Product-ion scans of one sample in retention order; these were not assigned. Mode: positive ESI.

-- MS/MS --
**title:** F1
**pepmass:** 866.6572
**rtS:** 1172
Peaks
m/z 115.089 intensity 25
m/z 123.128 intensity 29
m/z 135.131 intensity 31
m/z 137.145 intensity 29
m/z 147.115 intensity 22
m/z 154.044 intensity 22
m/z 188.112 intensity 58
m/z 220.056 intensity 113
m/z 233.198 intensity 22
m/z 239.263 intensity 53
m/z 246.149 intensity 23
m/z 250.071 intensity 37
m/z 263.130 intensity 21
m/z 268.085 intensity 27
m/z 286.098 intensity 34
m/z 286.149 intensity 22
m/z 291.186 intensity 22
m/z 291.244 intensity 22
m/z 304.112 intensity 50
m/z 313.301 intensity 48
m/z 331.075 intensity 22
m/z 416.276 intensity 21
m/z 452.259 intensity 23
m/z 466.032 intensity 22
m/z 555.056 intensity 22
m/z 563.561 intensity 999
m/z 564.569 intensity 400
m/z 565.563 intensity 130
m/z 566.562 intensity 38
m/z 782.620 intensity 35
m/z 783.607 intensity 23
m/z 784.632 intensity 25
m/z 812.608 intensity 23
m/z 813.622 intensity 33
m/z 848.664 intensity 61
m/z 865.137 intensity 21

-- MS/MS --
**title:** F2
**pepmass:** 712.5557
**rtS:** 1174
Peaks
m/z 107.094 intensity 43
m/z 123.128 intensity 70
m/z 137.105 intensity 35
m/z 147.086 intensity 41
m/z 160.139 intensity 37
m/z 161.102 intensity 36
m/z 164.025 intensity 125
m/z 167.130 intensity 35
m/z 193.102 intensity 71
m/z 197.101 intensity 39
m/z 204.125 intensity 49
m/z 225.098 intensity 39
m/z 237.244 intensity 107
m/z 245.155 intensity 52
m/z 265.253 intensity 40
m/z 279.169 intensity 35
m/z 280.290 intensity 81
m/z 311.283 intensity 39
m/z 323.184 intensity 49
m/z 337.143 intensity 39
m/z 395.286 intensity 61
m/z 419.234 intensity 47
m/z 431.242 intensity 36
m/z 463.022 intensity 37
m/z 549.544 intensity 183
m/z 550.561 intensity 79
m/z 571.517 intensity 96
m/z 573.548 intensity 76
m/z 575.559 intensity 999
m/z 576.583 intensity 36
m/z 654.403 intensity 37
m/z 657.459 intensity 35
m/z 669.520 intensity 103
m/z 671.510 intensity 49
m/z 709.409 intensity 36
m/z 712.566 intensity 67

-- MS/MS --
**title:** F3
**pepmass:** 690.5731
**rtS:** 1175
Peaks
m/z 95.092 intensity 21
m/z 97.110 intensity 33
m/z 109.111 intensity 25
m/z 111.092 intensity 32
m/z 121.112 intensity 58
m/z 137.145 intensity 41
m/z 150.151 intensity 35
m/z 219.231 intensity 35
m/z 237.244 intensity 83
m/z 239.258 intensity 73
m/z 251.146 intensity 21
m/z 280.293 intensity 75
m/z 281.164 intensity 28
m/z 282.299 intensity 37
m/z 311.276 intensity 25
m/z 312.287 intensity 20
m/z 313.305 intensity 26
m/z 339.174 intensity 21
m/z 547.524 intensity 58
m/z 549.540 intensity 999
m/z 550.544 intensity 357
m/z 551.541 intensity 162
m/z 634.539 intensity 28
m/z 687.521 intensity 25
m/z 688.573 intensity 22

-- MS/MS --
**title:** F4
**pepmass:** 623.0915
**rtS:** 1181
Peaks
m/z 126.003 intensity 53
m/z 245.959 intensity 47
m/z 247.958 intensity 43
m/z 269.959 intensity 58
m/z 274.959 intensity 46
m/z 287.975 intensity 47
m/z 289.972 intensity 61
m/z 290.956 intensity 61
m/z 291.961 intensity 49
m/z 311.976 intensity 57
m/z 329.988 intensity 40
m/z 331.985 intensity 140
m/z 351.992 intensity 93
m/z 352.976 intensity 46
m/z 353.989 intensity 55
m/z 373.992 intensity 50
m/z 392.013 intensity 54
m/z 394.008 intensity 220
m/z 412.025 intensity 44
m/z 414.013 intensity 162
m/z 416.011 intensity 186
m/z 417.000 intensity 41
m/z 456.029 intensity 185
m/z 458.026 intensity 55
m/z 476.039 intensity 201
m/z 478.034 intensity 380
m/z 479.036 intensity 95
m/z 540.057 intensity 954
m/z 541.057 intensity 117
m/z 558.070 intensity 341
m/z 623.093 intensity 999

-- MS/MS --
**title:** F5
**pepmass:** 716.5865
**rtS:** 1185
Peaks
m/z 95.094 intensity 62
m/z 107.097 intensity 38
m/z 115.125 intensity 27
m/z 120.976 intensity 24
m/z 123.050 intensity 24
m/z 123.128 intensity 20
m/z 124.132 intensity 54
m/z 139.162 intensity 31
m/z 164.027 intensity 37
m/z 175.097 intensity 23
m/z 179.085 intensity 33
m/z 211.130 intensity 24
m/z 219.223 intensity 21
m/z 237.245 intensity 48
m/z 238.242 intensity 44
m/z 265.276 intensity 104
m/z 280.285 intensity 38
m/z 295.278 intensity 20
m/z 308.316 intensity 37
m/z 311.295 intensity 50
m/z 339.322 intensity 54
m/z 340.267 intensity 23
m/z 355.099 intensity 21
m/z 429.179 intensity 21
m/z 432.169 intensity 28
m/z 514.187 intensity 21
m/z 550.539 intensity 22
m/z 572.514 intensity 24
m/z 574.424 intensity 21
m/z 575.556 intensity 999
m/z 576.559 intensity 410
m/z 577.569 intensity 150
m/z 578.592 intensity 34
m/z 713.656 intensity 26
m/z 714.460 intensity 30
m/z 714.699 intensity 24

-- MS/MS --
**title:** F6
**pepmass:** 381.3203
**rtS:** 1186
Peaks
m/z 112.083 intensity 103
m/z 114.029 intensity 73
m/z 123.052 intensity 62
m/z 126.106 intensity 92
m/z 149.070 intensity 71
m/z 157.138 intensity 62
m/z 157.150 intensity 65
m/z 175.057 intensity 71
m/z 178.142 intensity 60
m/z 179.143 intensity 55
m/z 180.117 intensity 60
m/z 209.107 intensity 79
m/z 224.124 intensity 83
m/z 225.185 intensity 223
m/z 226.153 intensity 53
m/z 234.128 intensity 125
m/z 235.140 intensity 127
m/z 236.149 intensity 120
m/z 237.188 intensity 84
m/z 249.027 intensity 51
m/z 263.163 intensity 57
m/z 267.045 intensity 58
m/z 279.192 intensity 122
m/z 280.219 intensity 61
m/z 291.199 intensity 337
m/z 291.276 intensity 57
m/z 292.210 intensity 144
m/z 298.080 intensity 53
m/z 304.075 intensity 68
m/z 319.260 intensity 58
m/z 324.220 intensity 55
m/z 336.263 intensity 186
m/z 337.265 intensity 134
m/z 348.122 intensity 68
m/z 379.127 intensity 53
m/z 381.320 intensity 999

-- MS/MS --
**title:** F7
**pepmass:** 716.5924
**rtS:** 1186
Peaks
m/z 123.056 intensity 25
m/z 123.129 intensity 31
m/z 135.127 intensity 73
m/z 136.133 intensity 31
m/z 139.155 intensity 26
m/z 156.962 intensity 25
m/z 157.147 intensity 26
m/z 160.070 intensity 27
m/z 164.023 intensity 53
m/z 164.167 intensity 30
m/z 165.025 intensity 33
m/z 171.082 intensity 28
m/z 179.092 intensity 24
m/z 181.059 intensity 24
m/z 193.134 intensity 29
m/z 237.246 intensity 78
m/z 247.258 intensity 30
m/z 250.157 intensity 25
m/z 251.051 intensity 42
m/z 251.208 intensity 28
m/z 265.275 intensity 48
m/z 280.289 intensity 40
m/z 287.188 intensity 24
m/z 308.323 intensity 31
m/z 311.286 intensity 53
m/z 312.287 intensity 30
m/z 339.274 intensity 28
m/z 339.320 intensity 86
m/z 550.547 intensity 40
m/z 572.534 intensity 31
m/z 575.556 intensity 999
m/z 576.560 intensity 309
m/z 577.562 intensity 168
m/z 578.573 intensity 65
m/z 713.550 intensity 46
m/z 714.708 intensity 44

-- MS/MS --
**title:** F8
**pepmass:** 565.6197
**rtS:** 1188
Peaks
m/z 109.111 intensity 59
m/z 123.056 intensity 66
m/z 132.999 intensity 90
m/z 187.157 intensity 87
m/z 188.086 intensity 58
m/z 218.168 intensity 54
m/z 235.123 intensity 67
m/z 238.969 intensity 55
m/z 244.085 intensity 59
m/z 247.084 intensity 63
m/z 281.327 intensity 333
m/z 282.308 intensity 999
m/z 283.309 intensity 288
m/z 286.088 intensity 53
m/z 299.339 intensity 190
m/z 309.354 intensity 146
m/z 310.340 intensity 710
m/z 311.339 intensity 190
m/z 312.327 intensity 90
m/z 313.967 intensity 72
m/z 319.221 intensity 58
m/z 321.273 intensity 69
m/z 327.275 intensity 55
m/z 327.365 intensity 100
m/z 328.367 intensity 110
m/z 333.222 intensity 57
m/z 337.151 intensity 55
m/z 357.169 intensity 54
m/z 358.183 intensity 143
m/z 360.363 intensity 100
m/z 363.130 intensity 61
m/z 408.080 intensity 57
m/z 417.213 intensity 59
m/z 520.300 intensity 63
m/z 521.863 intensity 61
m/z 565.618 intensity 96

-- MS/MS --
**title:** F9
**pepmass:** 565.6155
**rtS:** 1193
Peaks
m/z 115.088 intensity 61
m/z 139.057 intensity 66
m/z 164.937 intensity 70
m/z 200.163 intensity 104
m/z 204.204 intensity 67
m/z 205.140 intensity 61
m/z 248.135 intensity 57
m/z 281.323 intensity 316
m/z 282.305 intensity 999
m/z 282.972 intensity 61
m/z 283.308 intensity 152
m/z 284.324 intensity 103
m/z 294.090 intensity 58
m/z 296.309 intensity 63
m/z 296.979 intensity 96
m/z 297.960 intensity 121
m/z 299.337 intensity 203
m/z 309.352 intensity 59
m/z 310.339 intensity 801
m/z 311.352 intensity 89
m/z 311.969 intensity 69
m/z 315.009 intensity 60
m/z 327.366 intensity 114
m/z 328.382 intensity 56
m/z 341.985 intensity 60
m/z 347.174 intensity 62
m/z 374.126 intensity 56
m/z 388.239 intensity 61
m/z 405.117 intensity 62
m/z 439.277 intensity 72
m/z 470.192 intensity 57
m/z 503.358 intensity 85
m/z 518.324 intensity 99
m/z 562.455 intensity 62
m/z 563.405 intensity 70
m/z 563.492 intensity 83

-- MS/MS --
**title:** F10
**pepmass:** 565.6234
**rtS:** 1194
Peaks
m/z 109.110 intensity 123
m/z 175.072 intensity 84
m/z 195.137 intensity 63
m/z 199.132 intensity 87
m/z 220.158 intensity 69
m/z 226.975 intensity 63
m/z 231.100 intensity 61
m/z 247.131 intensity 73
m/z 256.155 intensity 73
m/z 268.082 intensity 64
m/z 275.198 intensity 61
m/z 281.324 intensity 73
m/z 282.305 intensity 824
m/z 283.303 intensity 155
m/z 296.145 intensity 69
m/z 299.334 intensity 125
m/z 299.973 intensity 95
m/z 304.224 intensity 65
m/z 307.177 intensity 136
m/z 308.157 intensity 63
m/z 309.129 intensity 68
m/z 309.354 intensity 210
m/z 310.340 intensity 999
m/z 311.345 intensity 229
m/z 327.370 intensity 196
m/z 328.365 intensity 73
m/z 329.957 intensity 73
m/z 330.101 intensity 71
m/z 337.142 intensity 74
m/z 358.178 intensity 89
m/z 359.195 intensity 72
m/z 363.127 intensity 77
m/z 477.242 intensity 95
m/z 563.161 intensity 129
m/z 563.405 intensity 105
m/z 563.956 intensity 85

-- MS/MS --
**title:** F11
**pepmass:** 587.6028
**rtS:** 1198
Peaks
m/z 133.002 intensity 64
m/z 136.075 intensity 72
m/z 152.081 intensity 60
m/z 157.138 intensity 72
m/z 174.017 intensity 58
m/z 197.127 intensity 48
m/z 231.058 intensity 48
m/z 249.177 intensity 47
m/z 251.059 intensity 74
m/z 264.093 intensity 46
m/z 297.003 intensity 60
m/z 297.039 intensity 52
m/z 299.182 intensity 50
m/z 313.181 intensity 55
m/z 315.224 intensity 75
m/z 319.252 intensity 60
m/z 337.109 intensity 49
m/z 340.192 intensity 60
m/z 341.112 intensity 52
m/z 344.251 intensity 47
m/z 353.000 intensity 50
m/z 353.158 intensity 52
m/z 359.051 intensity 49
m/z 361.164 intensity 56
m/z 365.155 intensity 55
m/z 365.196 intensity 50
m/z 367.248 intensity 49
m/z 371.005 intensity 55
m/z 372.257 intensity 47
m/z 396.225 intensity 58
m/z 403.302 intensity 49
m/z 432.242 intensity 55
m/z 545.404 intensity 51
m/z 558.060 intensity 98
m/z 585.283 intensity 64
m/z 587.605 intensity 999

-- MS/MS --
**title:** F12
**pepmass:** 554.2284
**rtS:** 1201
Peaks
m/z 119.913 intensity 59
m/z 131.018 intensity 66
m/z 179.057 intensity 55
m/z 223.085 intensity 811
m/z 225.067 intensity 521
m/z 226.066 intensity 122
m/z 227.062 intensity 60
m/z 230.075 intensity 84
m/z 253.128 intensity 53
m/z 267.024 intensity 219
m/z 268.040 intensity 58
m/z 269.006 intensity 137
m/z 271.223 intensity 57
m/z 279.959 intensity 66
m/z 281.078 intensity 186
m/z 281.961 intensity 103
m/z 282.304 intensity 69
m/z 283.975 intensity 97
m/z 285.038 intensity 503
m/z 286.036 intensity 246
m/z 287.034 intensity 61
m/z 287.983 intensity 74
m/z 299.090 intensity 616
m/z 299.978 intensity 64
m/z 300.091 intensity 202
m/z 301.085 intensity 61
m/z 303.051 intensity 157
m/z 311.176 intensity 59
m/z 355.102 intensity 999
m/z 356.104 intensity 237
m/z 357.104 intensity 177
m/z 371.136 intensity 157
m/z 551.249 intensity 66
m/z 551.683 intensity 144
m/z 552.235 intensity 106
m/z 552.435 intensity 78

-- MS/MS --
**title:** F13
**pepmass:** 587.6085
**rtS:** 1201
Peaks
m/z 101.072 intensity 39
m/z 136.057 intensity 40
m/z 138.066 intensity 42
m/z 164.105 intensity 45
m/z 165.015 intensity 46
m/z 181.092 intensity 42
m/z 181.969 intensity 57
m/z 189.182 intensity 42
m/z 204.044 intensity 45
m/z 216.949 intensity 52
m/z 217.124 intensity 58
m/z 219.024 intensity 43
m/z 223.124 intensity 57
m/z 223.972 intensity 41
m/z 229.077 intensity 41
m/z 229.105 intensity 60
m/z 283.064 intensity 41
m/z 325.157 intensity 50
m/z 345.057 intensity 43
m/z 347.121 intensity 45
m/z 348.310 intensity 41
m/z 364.193 intensity 39
m/z 381.165 intensity 50
m/z 385.035 intensity 40
m/z 387.259 intensity 39
m/z 395.195 intensity 63
m/z 433.367 intensity 53
m/z 447.417 intensity 40
m/z 472.091 intensity 41
m/z 486.029 intensity 40
m/z 538.346 intensity 52
m/z 558.082 intensity 100
m/z 586.104 intensity 41
m/z 587.604 intensity 999

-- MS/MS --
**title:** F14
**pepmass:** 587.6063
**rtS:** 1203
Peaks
m/z 120.998 intensity 55
m/z 131.018 intensity 96
m/z 137.072 intensity 61
m/z 148.077 intensity 55
m/z 173.097 intensity 53
m/z 192.944 intensity 60
m/z 197.139 intensity 61
m/z 210.103 intensity 44
m/z 223.015 intensity 44
m/z 228.952 intensity 44
m/z 246.997 intensity 47
m/z 249.028 intensity 55
m/z 251.060 intensity 62
m/z 268.216 intensity 61
m/z 273.049 intensity 45
m/z 308.973 intensity 47
m/z 311.130 intensity 51
m/z 319.180 intensity 43
m/z 323.015 intensity 47
m/z 325.197 intensity 47
m/z 344.271 intensity 47
m/z 358.169 intensity 43
m/z 367.180 intensity 66
m/z 424.216 intensity 44
m/z 425.135 intensity 49
m/z 441.064 intensity 44
m/z 446.313 intensity 47
m/z 459.442 intensity 68
m/z 525.099 intensity 45
m/z 525.317 intensity 44
m/z 527.369 intensity 50
m/z 528.328 intensity 54
m/z 551.425 intensity 56
m/z 584.363 intensity 78
m/z 585.589 intensity 60
m/z 587.605 intensity 999

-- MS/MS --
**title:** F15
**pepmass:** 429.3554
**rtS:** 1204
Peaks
m/z 97.071 intensity 28
m/z 108.055 intensity 28
m/z 132.998 intensity 22
m/z 140.919 intensity 22
m/z 158.012 intensity 26
m/z 158.979 intensity 121
m/z 161.142 intensity 22
m/z 162.042 intensity 24
m/z 162.066 intensity 22
m/z 165.063 intensity 23
m/z 166.014 intensity 29
m/z 177.166 intensity 25
m/z 180.023 intensity 20
m/z 181.099 intensity 24
m/z 186.057 intensity 29
m/z 226.976 intensity 40
m/z 231.048 intensity 29
m/z 233.078 intensity 21
m/z 240.108 intensity 30
m/z 240.132 intensity 21
m/z 251.112 intensity 23
m/z 269.032 intensity 30
m/z 271.191 intensity 36
m/z 298.195 intensity 28
m/z 301.208 intensity 25
m/z 308.074 intensity 26
m/z 325.014 intensity 20
m/z 325.197 intensity 21
m/z 327.255 intensity 22
m/z 337.275 intensity 23
m/z 364.272 intensity 30
m/z 372.201 intensity 23
m/z 382.281 intensity 26
m/z 410.321 intensity 20
m/z 427.338 intensity 123
m/z 429.361 intensity 999

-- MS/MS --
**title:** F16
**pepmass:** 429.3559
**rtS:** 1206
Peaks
m/z 105.000 intensity 43
m/z 132.997 intensity 48
m/z 133.075 intensity 52
m/z 137.071 intensity 38
m/z 158.979 intensity 210
m/z 165.015 intensity 39
m/z 170.002 intensity 50
m/z 176.130 intensity 42
m/z 176.987 intensity 56
m/z 180.996 intensity 39
m/z 191.200 intensity 49
m/z 193.020 intensity 53
m/z 197.113 intensity 49
m/z 210.171 intensity 49
m/z 226.970 intensity 75
m/z 227.099 intensity 46
m/z 233.055 intensity 61
m/z 235.106 intensity 47
m/z 249.163 intensity 43
m/z 252.195 intensity 39
m/z 267.118 intensity 40
m/z 284.038 intensity 36
m/z 288.762 intensity 37
m/z 298.209 intensity 46
m/z 299.190 intensity 41
m/z 306.190 intensity 41
m/z 327.248 intensity 65
m/z 371.196 intensity 55
m/z 372.219 intensity 71
m/z 387.246 intensity 40
m/z 389.199 intensity 37
m/z 397.187 intensity 37
m/z 427.336 intensity 194
m/z 429.356 intensity 999

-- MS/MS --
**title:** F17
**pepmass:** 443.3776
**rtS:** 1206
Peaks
m/z 103.989 intensity 47
m/z 131.023 intensity 112
m/z 139.138 intensity 60
m/z 163.076 intensity 38
m/z 180.128 intensity 60
m/z 181.161 intensity 52
m/z 189.064 intensity 41
m/z 203.093 intensity 60
m/z 211.024 intensity 52
m/z 226.165 intensity 39
m/z 232.999 intensity 48
m/z 233.048 intensity 41
m/z 233.142 intensity 43
m/z 235.152 intensity 41
m/z 250.140 intensity 46
m/z 260.957 intensity 45
m/z 262.020 intensity 45
m/z 271.135 intensity 39
m/z 272.164 intensity 50
m/z 274.091 intensity 42
m/z 278.154 intensity 42
m/z 295.165 intensity 40
m/z 308.077 intensity 43
m/z 311.206 intensity 41
m/z 312.207 intensity 74
m/z 377.368 intensity 40
m/z 381.253 intensity 40
m/z 384.154 intensity 46
m/z 398.243 intensity 49
m/z 400.240 intensity 42
m/z 405.232 intensity 46
m/z 425.220 intensity 44
m/z 441.360 intensity 66
m/z 443.373 intensity 999

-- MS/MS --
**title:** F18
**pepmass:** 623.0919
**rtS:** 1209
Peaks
m/z 126.002 intensity 86
m/z 158.977 intensity 120
m/z 216.942 intensity 273
m/z 218.945 intensity 54
m/z 226.972 intensity 251
m/z 227.939 intensity 64
m/z 227.980 intensity 67
m/z 246.945 intensity 54
m/z 249.011 intensity 61
m/z 274.952 intensity 58
m/z 287.978 intensity 54
m/z 289.973 intensity 72
m/z 290.961 intensity 58
m/z 292.952 intensity 52
m/z 329.991 intensity 92
m/z 331.983 intensity 157
m/z 374.017 intensity 55
m/z 394.006 intensity 219
m/z 396.000 intensity 62
m/z 414.010 intensity 58
m/z 415.005 intensity 69
m/z 416.011 intensity 107
m/z 417.005 intensity 103
m/z 435.010 intensity 56
m/z 456.029 intensity 145
m/z 458.061 intensity 54
m/z 476.033 intensity 237
m/z 478.030 intensity 196
m/z 479.031 intensity 67
m/z 540.056 intensity 862
m/z 541.062 intensity 120
m/z 558.065 intensity 246
m/z 559.075 intensity 60
m/z 619.497 intensity 84
m/z 621.492 intensity 62
m/z 623.089 intensity 999

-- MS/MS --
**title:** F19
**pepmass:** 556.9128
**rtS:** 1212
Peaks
m/z 137.873 intensity 77
m/z 147.017 intensity 141
m/z 148.948 intensity 105
m/z 149.035 intensity 60
m/z 158.979 intensity 698
m/z 160.975 intensity 69
m/z 161.034 intensity 110
m/z 162.038 intensity 107
m/z 164.062 intensity 81
m/z 176.083 intensity 89
m/z 199.006 intensity 57
m/z 216.943 intensity 823
m/z 218.110 intensity 60
m/z 218.940 intensity 356
m/z 221.014 intensity 58
m/z 226.972 intensity 999
m/z 228.952 intensity 109
m/z 232.093 intensity 72
m/z 233.056 intensity 60
m/z 251.051 intensity 69
m/z 284.046 intensity 68
m/z 285.157 intensity 83
m/z 287.024 intensity 74
m/z 287.184 intensity 129
m/z 291.139 intensity 64
m/z 298.113 intensity 60
m/z 326.279 intensity 78
m/z 327.174 intensity 78
m/z 333.029 intensity 70
m/z 354.923 intensity 83
m/z 370.251 intensity 60
m/z 425.039 intensity 63
m/z 489.064 intensity 72
m/z 553.399 intensity 58
m/z 554.421 intensity 853
m/z 554.936 intensity 406

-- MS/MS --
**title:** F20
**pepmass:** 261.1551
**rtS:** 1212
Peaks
m/z 160.119 intensity 118
m/z 202.126 intensity 56
m/z 259.145 intensity 60
m/z 261.155 intensity 999

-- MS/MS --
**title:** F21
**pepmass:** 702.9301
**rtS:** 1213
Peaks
m/z 158.978 intensity 223
m/z 216.947 intensity 39
m/z 226.973 intensity 999
m/z 227.977 intensity 31
m/z 294.966 intensity 39
m/z 362.958 intensity 163
m/z 430.941 intensity 36

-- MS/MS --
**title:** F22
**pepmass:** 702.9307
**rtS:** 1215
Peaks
m/z 158.980 intensity 224
m/z 226.973 intensity 999
m/z 227.979 intensity 29
m/z 294.964 intensity 65
m/z 362.960 intensity 171
m/z 430.948 intensity 54

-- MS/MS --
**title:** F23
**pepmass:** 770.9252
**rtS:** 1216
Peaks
m/z 158.979 intensity 159
m/z 226.973 intensity 999
m/z 227.979 intensity 31
m/z 294.969 intensity 106
m/z 362.960 intensity 212
m/z 430.954 intensity 120
m/z 498.949 intensity 20

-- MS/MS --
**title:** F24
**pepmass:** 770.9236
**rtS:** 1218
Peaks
m/z 158.978 intensity 142
m/z 226.972 intensity 999
m/z 294.963 intensity 57
m/z 362.960 intensity 251
m/z 430.954 intensity 123

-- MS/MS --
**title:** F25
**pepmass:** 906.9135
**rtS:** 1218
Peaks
m/z 158.978 intensity 94
m/z 226.972 intensity 999
m/z 227.975 intensity 24
m/z 294.965 intensity 96
m/z 362.959 intensity 528
m/z 377.279 intensity 24
m/z 430.955 intensity 389
m/z 431.949 intensity 29
m/z 432.955 intensity 30
m/z 498.945 intensity 185
m/z 566.940 intensity 76
m/z 567.956 intensity 21
m/z 634.926 intensity 44
m/z 702.937 intensity 27

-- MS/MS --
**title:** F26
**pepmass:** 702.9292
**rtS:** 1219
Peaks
m/z 158.978 intensity 230
m/z 226.972 intensity 999
m/z 227.976 intensity 57
m/z 228.976 intensity 34
m/z 294.967 intensity 48
m/z 362.962 intensity 129
m/z 430.955 intensity 49

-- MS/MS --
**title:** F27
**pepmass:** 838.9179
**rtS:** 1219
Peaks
m/z 158.976 intensity 82
m/z 226.973 intensity 999
m/z 294.964 intensity 145
m/z 362.960 intensity 375
m/z 363.966 intensity 29
m/z 364.970 intensity 20
m/z 430.956 intensity 336
m/z 431.963 intensity 26
m/z 498.948 intensity 81
m/z 566.955 intensity 36
m/z 634.940 intensity 22

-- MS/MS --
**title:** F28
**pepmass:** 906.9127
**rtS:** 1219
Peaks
m/z 158.980 intensity 108
m/z 226.973 intensity 999
m/z 227.978 intensity 29
m/z 242.947 intensity 25
m/z 294.966 intensity 98
m/z 362.960 intensity 650
m/z 363.964 intensity 25
m/z 377.277 intensity 21
m/z 430.953 intensity 531
m/z 498.947 intensity 103
m/z 566.938 intensity 56
m/z 634.926 intensity 40
m/z 702.920 intensity 32

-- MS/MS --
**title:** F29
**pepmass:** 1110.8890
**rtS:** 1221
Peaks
m/z 159.979 intensity 41
m/z 200.970 intensity 36
m/z 216.945 intensity 83
m/z 226.972 intensity 822
m/z 227.971 intensity 62
m/z 245.969 intensity 37
m/z 268.991 intensity 41
m/z 294.966 intensity 59
m/z 362.962 intensity 775
m/z 365.972 intensity 42
m/z 420.906 intensity 43
m/z 426.180 intensity 81
m/z 429.214 intensity 36
m/z 430.908 intensity 46
m/z 430.956 intensity 999
m/z 431.956 intensity 64
m/z 446.935 intensity 39
m/z 452.935 intensity 37
m/z 479.247 intensity 40
m/z 498.948 intensity 391
m/z 499.951 intensity 62
m/z 566.946 intensity 330
m/z 567.949 intensity 98
m/z 568.946 intensity 58
m/z 573.204 intensity 46
m/z 634.937 intensity 358
m/z 635.961 intensity 46
m/z 692.890 intensity 36
m/z 702.935 intensity 337
m/z 703.938 intensity 47
m/z 760.923 intensity 44
m/z 770.912 intensity 121
m/z 838.924 intensity 131
m/z 841.105 intensity 40
m/z 964.861 intensity 42
m/z 966.851 intensity 38

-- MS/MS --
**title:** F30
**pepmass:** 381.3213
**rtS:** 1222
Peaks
m/z 112.085 intensity 89
m/z 121.070 intensity 46
m/z 126.105 intensity 134
m/z 127.064 intensity 52
m/z 141.145 intensity 48
m/z 157.150 intensity 58
m/z 165.095 intensity 65
m/z 166.106 intensity 55
m/z 168.999 intensity 45
m/z 176.084 intensity 112
m/z 177.071 intensity 62
m/z 178.101 intensity 54
m/z 180.118 intensity 128
m/z 182.129 intensity 67
m/z 184.156 intensity 46
m/z 206.139 intensity 134
m/z 210.079 intensity 47
m/z 225.179 intensity 146
m/z 226.185 intensity 65
m/z 234.137 intensity 247
m/z 235.139 intensity 44
m/z 235.169 intensity 78
m/z 236.157 intensity 91
m/z 261.201 intensity 53
m/z 271.208 intensity 47
m/z 274.188 intensity 51
m/z 279.195 intensity 68
m/z 280.196 intensity 57
m/z 291.199 intensity 796
m/z 292.197 intensity 71
m/z 322.238 intensity 77
m/z 323.255 intensity 46
m/z 336.262 intensity 599
m/z 337.270 intensity 154
m/z 358.222 intensity 46
m/z 381.320 intensity 999

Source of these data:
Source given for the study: Colostethus panamansis
Acquired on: maXis
Study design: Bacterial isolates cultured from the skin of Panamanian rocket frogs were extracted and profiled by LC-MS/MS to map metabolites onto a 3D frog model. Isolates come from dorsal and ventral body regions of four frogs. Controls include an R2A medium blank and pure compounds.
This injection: setting: dorsal skin; medium: R2A broth; extract: ethyl acetate
Project: 3D molecular cartography of the Panamanian rocket frog Colostethus panamansis (Dendrobatidae)
